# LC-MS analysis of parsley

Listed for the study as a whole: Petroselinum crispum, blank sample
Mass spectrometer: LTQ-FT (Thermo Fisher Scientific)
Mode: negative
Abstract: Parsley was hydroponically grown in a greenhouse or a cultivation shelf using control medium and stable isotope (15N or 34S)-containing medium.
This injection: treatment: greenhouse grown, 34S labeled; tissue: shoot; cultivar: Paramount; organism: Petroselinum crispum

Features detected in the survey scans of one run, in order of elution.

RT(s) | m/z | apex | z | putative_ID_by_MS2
5497 | 552.500 | 1.3e4 | 1 |
5497 | 740.518 | 1.0e4 | - |
5534 | 869.490 | 1.8e5 | 1 |
5534 | 915.495 | 1.8e5 | 1 |
5534 | 685.380 | 2.6e4 | - |
5534 | 905.466 | 1.4e4 | 1 |
5534 | 933.503 | 1.1e4 | - |
5553 | 665.389 | 1.4e4 | - |
5572 | 823.524 | 1.2e4 | - |
5628 | 872.530 | 3.8e4 | 1 | C45H79NO13P-
5647 | 757.437 | 7.1e4 | - |
5722 | 679.406 | 1.0e6 | 1 |
5722 | 725.412 | 6.8e5 | 1 |
5722 | 717.383 | 3.5e4 | - |
5722 | 716.387 | 3.5e4 | - |
5722 | 249.186 | 3.3e4 | - |
5722 | 211.134 | 2.8e4 | - |
5741 | 480.310 | 3.0e4 | - |
5778 | 813.466 | 1.5e4 | 1 |
5816 | 650.404 | 2.4e4 | - |
5816 | 831.535 | 2.2e4 | - |
5816 | 871.506 | 1.9e4 | 1 |
5816 | 917.512 | 1.6e4 | 1 |
5816 | 767.534 | 1.2e4 | 1 |
5816 | 712.493 | 1.1e4 | - |
5854 | 326.226 | 1.9e4 | - |
5873 | 660.425 | 3.1e4 | 1 |
5873 | 1011.554 | 1.0e4 | 1 |
5892 | 845.484 | 5.9e4 | 1 |
5892 | 823.483 | 2.9e4 | - |
5911 | 778.485 | 1.1e4 | - |
5967 | 681.422 | 1.2e5 | - |
5986 | 727.428 | 5.7e4 | 1 |
5986 | 661.411 | 1.6e4 | - |
6004 | 919.521 | 1.6e5 | 1 |
6023 | 738.508 | 6.1e4 | 1 | C41H73NO8P-
6023 | 789.464 | 5.7e4 | 1 |
6023 | 734.476 | 4.1e4 | 1 |
6023 | 787.466 | 2.9e4 | 1 |
6023 | 325.185 | 1.8e4 | 1 |
6023 | 828.577 | 1.8e4 | - |
6023 | 815.480 | 1.5e4 | - |
6023 | 746.504 | 1.3e4 | - |
6041 | 707.438 | 5.0e5 | - |
6041 | 821.470 | 1.4e5 | 1 |
6041 | 677.405 | 5.6e4 | 1 |
6041 | 741.469 | 3.1e4 | 1 |
6041 | 649.141 | 2.9e4 | 1 |
6041 | 744.954 | 2.0e4 | - |
6041 | 341.109 | 2.0e4 | - |
6041 | 191.056 | 1.5e4 | - |
6041 | 894.945 | 1.1e4 | - |
6041 | 874.666 | 9.7e3 | - |
6059 | 563.141 | 2.0e4 | 1 |
6059 | 443.243 | 1.7e4 | 1 |
6059 | 573.325 | 1.2e4 | - |
6059 | 683.464 | 1.1e4 | 1 |
6078 | 927.583 | 3.9e4 | - |
6078 | 680.958 | 2.6e4 | - |
6078 | 1021.572 | 2.2e4 | 1 |
6078 | 770.462 | 2.1e4 | - |
6078 | 271.228 | 2.1e4 | - |
6096 | 937.610 | 4.0e5 | 1 |
6096 | 891.605 | 3.7e4 | 1 |
6096 | 822.472 | 3.2e4 | - |
6096 | 1005.598 | 1.7e4 | 1 |
6096 | 299.259 | 1.1e4 | - |
6096 | 467.232 | 1.0e4 | 1 |
6114 | 963.627 | 6.6e5 | 1 |
6114 | 917.621 | 4.8e4 | 1 |
6114 | 851.519 | 3.0e4 | 1 |
6114 | 804.503 | 2.2e4 | - |
6114 | 477.327 | 1.7e4 | 1 |
6114 | 1088.796 | 1.7e4 | 1 |
6114 | 844.947 | 1.2e4 | - |
6114 | 297.243 | 1.0e4 | - |
6133 | 1115.601 | 5.6e4 | - |
6133 | 953.598 | 5.3e4 | 1 |
6133 | 430.974 | 3.4e4 | - |
6133 | 1031.616 | 2.9e4 | - |
6133 | 1047.586 | 2.5e4 | 1 |
6151 | 742.508 | 2.6e4 | 1 |
6151 | 467.374 | 1.4e4 | - |
6169 | 849.502 | 8.8e4 | - |
6169 | 847.501 | 8.8e4 | - |
6169 | 997.572 | 2.8e4 | - |
6169 | 463.274 | 1.6e4 | - |
6169 | 851.507 | 1.3e4 | - |
6169 | 537.489 | 1.1e4 | - |
6169 | 445.240 | 9.4e3 | - |
6188 | 687.579 | 9.4e4 | 1 |
6188 | 677.550 | 4.0e4 | 1 |
6188 | 519.337 | 3.4e4 | 1 |
6188 | 411.349 | 2.8e4 | - |
6188 | 429.214 | 2.7e4 | 1 |
6188 | 715.592 | 1.2e4 | 1 |
6206 | 999.863 | 1.3e5 | 1 |
6206 | 953.859 | 5.1e4 | 1 |
6206 | 989.831 | 3.1e4 | 1 |
6206 | 1094.936 | 1.5e4 | - |
6224 | 407.266 | 6.4e4 | 1 |
6224 | 453.271 | 4.6e4 | 1 |
6224 | 811.560 | 3.4e4 | - |
6224 | 809.503 | 1.7e4 | - |
6224 | 679.426 | 1.2e4 | - |
6243 | 661.411 | 7.9e4 | - |
6261 | 944.941 | 1.3e4 | - |
6261 | 381.338 | 1.2e4 | - |
6280 | 1016.854 | 1.9e4 | 1 |
6280 | 1044.933 | 1.7e4 | - |
6299 | 839.486 | 2.4e4 | - |
